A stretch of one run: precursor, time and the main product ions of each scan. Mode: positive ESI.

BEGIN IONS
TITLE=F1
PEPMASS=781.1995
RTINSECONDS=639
123.042 449
124.046 177
158.967 269
179.068 180
195.066 229
197.079 250
211.096 443
216.924 699
218.923 464
226.952 999
236.100 211
237.113 339
274.882 238
277.103 186
288.946 220
299.153 174
309.176 229
310.143 193
311.142 196
337.163 223
351.182 235
352.186 217
352.891 263
355.053 177
356.072 241
379.178 250
385.474 183
412.845 189
429.090 183
463.233 293
465.248 193
543.261 199
779.341 189
779.410 217
779.586 189
END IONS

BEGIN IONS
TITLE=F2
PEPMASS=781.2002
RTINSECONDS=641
90.978 448
123.047 945
151.074 453
158.965 328
193.084 344
200.953 846
216.924 999
219.104 339
226.950 923
251.129 519
253.114 382
264.853 502
264.929 344
284.914 333
295.105 344
311.106 360
347.150 355
362.927 328
367.180 650
377.232 360
378.288 328
393.189 317
405.183 349
422.176 366
441.215 502
777.538 328
779.390 382
779.480 333
END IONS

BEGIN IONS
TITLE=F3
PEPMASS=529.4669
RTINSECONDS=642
80.027 54
90.976 124
109.026 59
121.063 61
123.042 280
137.059 125
158.964 110
179.101 62
184.888 54
190.922 71
200.953 193
206.896 90
209.078 85
216.929 55
237.107 60
271.120 65
283.116 64
321.160 53
529.460 999
END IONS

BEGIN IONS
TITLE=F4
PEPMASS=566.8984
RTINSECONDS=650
80.947 56
123.043 236
124.048 61
136.049 56
137.056 115
153.057 68
158.965 227
163.075 63
181.084 55
193.079 60
200.956 86
207.105 101
216.924 83
218.918 87
219.104 57
223.093 57
226.953 999
233.117 78
235.100 65
235.129 64
237.112 70
239.123 57
269.142 55
294.938 170
295.153 107
311.145 77
313.158 57
349.201 60
350.210 55
362.928 170
393.185 57
497.262 66
564.320 104
564.382 93
564.606 108
565.282 138
END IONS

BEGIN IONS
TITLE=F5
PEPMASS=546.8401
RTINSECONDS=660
90.977 430
139.065 140
153.054 120
158.964 424
175.075 158
179.069 122
181.088 152
197.079 118
205.050 136
209.078 140
216.925 999
218.921 213
223.097 146
226.953 396
231.059 162
235.131 122
287.136 120
298.346 162
305.146 112
317.216 122
370.037 128
481.252 118
END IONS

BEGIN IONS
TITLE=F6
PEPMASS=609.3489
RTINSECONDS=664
64.977 99
90.977 113
104.994 81
107.965 89
123.041 288
132.985 95
137.056 79
158.964 157
159.042 142
163.001 79
181.087 98
185.055 94
191.106 89
193.086 104
194.093 85
200.954 999
209.078 102
216.923 214
218.920 241
223.097 157
226.951 106
233.118 118
237.109 129
237.149 82
267.078 116
267.125 90
277.140 97
307.150 144
309.167 167
323.149 221
335.183 86
441.209 104
543.257 87
606.427 114
607.299 118
607.328 136
END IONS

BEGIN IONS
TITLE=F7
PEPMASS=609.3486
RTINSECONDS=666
90.979 130
121.061 194
123.041 147
150.104 100
158.967 175
181.082 169
193.050 112
193.085 126
195.063 102
195.104 209
197.078 233
200.953 999
208.895 109
209.081 183
216.925 510
218.922 178
221.117 109
223.091 290
226.950 145
237.113 180
253.103 166
279.118 195
293.138 99
293.168 233
295.156 142
307.119 147
307.152 123
311.147 251
350.181 135
367.166 144
475.280 130
607.310 118
607.351 147
END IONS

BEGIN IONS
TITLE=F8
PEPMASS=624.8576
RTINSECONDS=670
90.978 29
123.042 15
137.058 19
158.964 45
168.000 15
181.085 18
193.083 21
208.146 14
209.080 26
211.092 14
216.923 51
218.920 15
226.955 108
267.120 15
289.942 23
303.120 18
311.145 13
323.142 15
331.959 13
353.960 14
393.980 24
413.985 17
415.978 19
455.997 19
476.005 16
477.992 57
479.000 14
487.228 13
540.003 75
541.010 26
558.016 44
559.028 17
622.030 999
623.030 135
623.309 15
623.341 13
END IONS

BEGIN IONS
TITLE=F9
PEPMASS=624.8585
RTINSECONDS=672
80.950 13
90.976 23
121.067 14
123.043 22
123.997 13
137.060 41
158.965 40
181.086 25
186.061 15
193.085 16
200.952 28
216.923 73
218.920 18
226.877 18
226.952 93
233.119 14
235.132 15
237.112 23
274.930 19
290.930 21
311.151 13
331.955 26
337.153 13
351.962 15
367.181 15
393.969 34
413.980 29
415.979 22
477.985 44
540.006 125
541.003 21
558.019 19
622.027 999
622.403 18
623.029 176
623.335 17
END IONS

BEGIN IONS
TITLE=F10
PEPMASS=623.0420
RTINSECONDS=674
80.949 104
90.977 183
123.041 115
158.966 223
169.199 63
181.084 99
195.102 109
197.095 86
200.954 126
209.078 65
216.922 395
218.923 135
226.953 649
229.983 68
235.133 92
237.113 65
277.192 73
282.979 73
289.943 72
291.197 84
321.175 81
335.178 94
351.186 65
352.898 70
394.987 66
413.980 183
415.975 115
418.983 72
475.994 305
476.490 74
477.993 281
540.006 999
541.016 70
558.024 303
619.403 69
621.294 104
END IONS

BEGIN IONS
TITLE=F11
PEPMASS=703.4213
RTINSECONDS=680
90.977 90
123.042 124
124.050 102
137.059 91
153.051 71
158.963 178
179.069 69
193.089 65
195.101 87
200.955 83
206.896 84
211.095 56
216.923 135
221.116 56
226.953 999
227.950 67
251.127 78
266.144 59
293.100 78
298.974 55
301.106 59
309.134 78
311.151 75
327.141 67
362.925 204
483.222 120
484.228 59
645.361 80
646.363 66
671.386 393
672.389 245
685.397 58
701.344 71
701.572 55
701.639 63
703.415 136
END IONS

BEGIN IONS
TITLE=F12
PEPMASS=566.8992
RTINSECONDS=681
90.978 83
123.042 85
158.966 103
163.075 69
175.038 53
177.088 70
193.089 88
195.097 67
197.083 54
205.044 50
216.927 92
226.953 999
227.959 48
236.134 48
253.142 58
277.139 45
294.936 139
295.149 72
297.133 45
310.172 48
321.133 65
323.148 52
327.141 50
327.340 58
362.931 110
363.249 43
365.158 60
367.163 53
378.157 50
398.143 43
440.197 66
496.226 44
564.328 43
564.613 46
565.267 66
565.337 154
END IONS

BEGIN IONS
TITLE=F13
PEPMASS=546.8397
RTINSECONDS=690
123.042 155
158.964 112
173.021 75
181.083 88
190.929 128
197.077 135
205.049 99
209.080 119
211.093 168
215.026 73
216.923 999
218.919 146
226.954 939
237.114 86
267.117 93
271.158 75
274.883 99
283.113 85
293.135 84
343.232 95
349.125 82
353.156 107
359.170 111
408.969 75
415.195 107
543.476 115
544.281 197
545.196 110
545.262 107
545.314 125
END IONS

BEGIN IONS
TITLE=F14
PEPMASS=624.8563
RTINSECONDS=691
80.947 20
90.976 30
123.043 32
158.965 93
165.054 19
196.865 13
197.077 14
200.953 29
205.047 15
209.081 13
216.927 61
218.921 28
225.112 15
226.952 101
230.946 15
233.114 13
237.110 21
251.133 21
253.108 13
269.135 13
277.145 15
321.134 17
323.146 14
347.182 15
349.161 19
352.898 20
413.982 24
415.964 13
456.003 13
475.993 32
477.988 26
540.006 165
558.015 52
621.365 13
622.030 999
623.030 152
END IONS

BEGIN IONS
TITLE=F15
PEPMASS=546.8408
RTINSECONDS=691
80.948 187
90.978 113
123.042 298
158.966 86
195.098 91
197.080 148
206.898 142
208.893 104
216.925 999
218.922 197
223.094 133
226.954 431
263.128 81
265.112 73
274.879 96
303.199 78
410.858 128
412.863 84
417.298 84
461.996 83
483.224 74
487.234 100
543.469 93
545.196 75
545.334 155
END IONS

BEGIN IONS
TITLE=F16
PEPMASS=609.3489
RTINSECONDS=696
64.978 65
80.947 63
90.979 84
123.043 242
137.058 91
158.968 170
163.004 51
163.076 54
179.066 67
184.889 48
191.110 40
193.090 48
197.082 44
200.954 585
208.892 44
216.923 175
226.955 64
235.133 41
237.116 58
247.169 42
251.126 80
255.124 40
265.105 58
295.152 84
307.156 46
309.174 69
311.153 58
336.927 81
365.157 59
365.197 45
367.176 49
609.341 999
END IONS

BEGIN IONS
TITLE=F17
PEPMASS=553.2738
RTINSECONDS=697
83.062 27
90.978 82
123.042 83
137.060 25
158.964 123
162.997 47
179.105 38
181.086 61
191.069 34
192.066 30
193.088 34
193.122 25
195.103 66
197.084 35
207.102 37
216.924 126
221.120 27
223.099 62
226.952 87
235.095 27
235.128 51
237.115 25
253.113 34
281.099 37
295.157 39
298.348 61
337.157 28
365.153 29
395.161 33
408.222 40
425.208 34
493.235 28
550.630 999
551.251 29
551.302 29
551.633 405
END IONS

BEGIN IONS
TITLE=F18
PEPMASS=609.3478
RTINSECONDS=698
80.948 44
90.977 50
123.042 135
124.053 65
137.058 67
158.963 59
163.071 47
175.037 48
177.089 79
181.085 78
198.867 42
200.953 722
205.042 50
210.896 47
211.096 56
216.923 199
218.925 52
223.097 66
226.954 146
235.131 56
237.077 47
237.113 63
249.115 69
253.101 48
255.121 42
267.121 58
277.142 79
283.116 50
293.168 46
295.118 51
295.156 90
328.159 45
336.927 59
391.202 56
607.318 84
609.339 999
END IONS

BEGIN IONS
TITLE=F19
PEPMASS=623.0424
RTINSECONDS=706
90.978 114
119.009 86
123.043 455
137.058 108
158.963 420
177.092 129
179.070 97
181.080 84
216.924 499
218.920 157
226.954 874
237.114 120
251.128 174
269.941 81
291.089 84
295.155 156
307.156 75
319.155 129
331.186 75
331.955 117
339.144 74
352.897 72
353.953 85
367.204 110
377.267 78
391.976 77
393.970 159
397.187 104
407.207 102
420.884 129
455.990 118
477.991 329
540.005 999
541.009 171
558.022 394
621.370 110
END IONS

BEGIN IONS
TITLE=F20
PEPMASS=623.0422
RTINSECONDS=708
107.087 93
123.040 85
132.989 141
158.966 391
165.053 79
179.070 155
200.950 206
209.081 98
216.925 588
218.920 97
226.953 994
248.978 80
251.127 109
263.125 92
277.140 94
291.121 109
305.136 94
309.133 170
311.145 104
323.145 84
331.955 168
337.163 131
351.957 95
352.900 108
393.971 88
455.988 224
476.004 125
477.990 280
540.005 999
541.013 105
558.008 176
620.406 97
620.448 94
621.331 99
621.423 84
623.038 810
END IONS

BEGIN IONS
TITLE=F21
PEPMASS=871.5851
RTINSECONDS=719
90.974 51
158.965 92
200.962 60
216.918 78
218.923 50
226.952 303
237.114 57
309.174 54
326.897 60
336.928 139
352.899 87
362.924 58
394.889 45
402.825 64
420.890 54
533.256 106
534.248 59
592.262 76
593.276 320
594.287 95
615.520 45
871.574 999
END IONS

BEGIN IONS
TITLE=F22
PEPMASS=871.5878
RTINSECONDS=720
123.044 142
137.060 115
159.044 99
177.090 137
193.087 126
200.953 120
216.921 152
226.954 999
243.956 98
247.137 101
251.126 101
267.126 92
295.150 108
307.153 99
342.870 178
352.179 117
352.901 152
362.929 276
396.881 127
400.825 139
410.857 121
420.883 189
422.886 105
430.914 200
451.159 132
462.909 117
464.878 102
470.816 109
472.901 168
530.860 105
533.248 283
534.258 188
592.270 255
593.276 984
594.276 214
869.714 150
END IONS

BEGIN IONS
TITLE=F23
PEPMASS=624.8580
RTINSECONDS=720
83.060 13
90.977 37
123.042 44
158.965 33
162.999 25
181.087 25
195.099 24
197.073 15
200.953 17
207.099 13
209.080 23
216.924 107
218.921 45
223.094 12
226.953 182
235.128 25
237.111 19
243.939 12
251.132 14
253.104 22
293.138 21
295.154 15
337.165 17
352.895 24
393.975 35
413.993 14
415.976 16
455.992 34
475.996 37
477.988 92
540.008 92
541.007 20
558.020 26
559.025 22
622.029 999
623.032 243
END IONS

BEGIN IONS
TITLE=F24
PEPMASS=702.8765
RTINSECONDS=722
132.988 50
158.965 165
175.036 42
193.080 45
200.952 54
216.924 65
218.928 55
226.954 999
237.112 67
253.140 58
255.109 39
295.152 83
323.150 50
355.174 82
362.926 117
365.161 39
368.899 59
412.848 55
699.502 42
699.621 123
700.588 47
END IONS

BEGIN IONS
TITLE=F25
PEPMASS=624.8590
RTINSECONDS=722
123.042 20
137.059 16
148.935 13
158.967 34
181.083 17
197.082 25
200.955 41
205.054 14
209.078 16
211.098 12
216.924 76
226.952 177
237.112 14
239.087 28
249.107 13
251.130 15
279.129 13
290.930 14
307.157 16
309.129 13
321.166 24
329.957 13
331.201 15
352.903 18
353.001 15
367.176 14
393.975 23
455.984 22
477.993 47
478.989 19
540.005 104
541.003 15
558.017 33
622.030 999
623.033 229
623.356 13
END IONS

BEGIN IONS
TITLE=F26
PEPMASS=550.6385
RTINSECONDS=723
80.948 433
82.944 267
90.976 343
123.041 447
177.093 242
193.083 819
197.079 408
209.078 238
216.923 812
218.923 999
226.951 674
237.111 534
251.090 512
251.130 386
261.119 281
265.138 216
267.119 256
295.118 206
307.150 292
309.164 209
323.151 206
335.182 209
335.220 260
361.273 227
404.309 206
413.171 216
438.199 271
END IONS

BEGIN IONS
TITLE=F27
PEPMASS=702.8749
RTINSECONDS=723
90.977 64
123.044 77
158.967 145
180.076 42
195.099 42
197.079 69
200.952 56
211.099 40
216.928 221
218.921 65
221.115 44
226.953 999
237.112 59
245.081 50
249.111 47
255.116 50
267.126 53
298.972 42
325.130 42
336.925 45
362.925 110
495.263 54
513.263 44
637.541 42
642.605 49
699.325 41
699.560 62
699.661 51
END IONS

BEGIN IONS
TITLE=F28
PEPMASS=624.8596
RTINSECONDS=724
90.977 17
123.042 22
137.059 15
158.964 24
165.056 11
179.068 13
200.954 16
205.082 12
216.923 69
218.921 18
221.119 10
223.094 13
226.953 108
227.954 12
237.110 11
295.148 11
311.141 12
351.960 16
352.902 11
393.973 13
475.998 15
477.986 30
537.265 10
540.007 118
541.013 11
558.017 24
621.937 14
622.028 999
623.030 157
END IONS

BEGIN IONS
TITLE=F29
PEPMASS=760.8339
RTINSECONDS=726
90.977 68
111.117 60
137.060 73
164.086 66
180.901 51
194.097 65
197.078 56
200.951 110
209.087 56
216.923 379
218.923 113
226.952 999
267.115 58
271.116 80
282.986 63
284.910 67
288.946 56
311.153 51
352.896 201
354.905 63
362.931 82
367.166 57
385.179 56
389.180 61
411.195 57
420.891 316
425.218 55
426.260 51
430.907 154
469.219 59
490.870 53
541.490 51
757.361 50
757.457 56
757.646 83
758.612 56
END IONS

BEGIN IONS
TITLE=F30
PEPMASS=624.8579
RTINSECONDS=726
80.947 22
90.977 29
123.042 25
124.048 11
137.059 30
158.964 66
179.108 13
191.067 13
197.075 12
200.955 16
209.081 14
216.925 80
218.921 27
225.079 13
226.952 132
232.917 15
237.112 11
251.127 12
265.106 12
271.111 16
279.128 14
279.156 17
323.143 12
393.965 15
413.971 14
415.969 28
420.884 11
475.995 21
477.990 21
491.252 16
540.006 77
558.018 36
621.962 14
622.030 999
623.029 211
623.348 18
END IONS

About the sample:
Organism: Homo sapiens
Acquired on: maXis
Clinical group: ulcerative colitis
Material: feces
Project: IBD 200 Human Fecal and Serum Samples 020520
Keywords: human, fecal, IBD
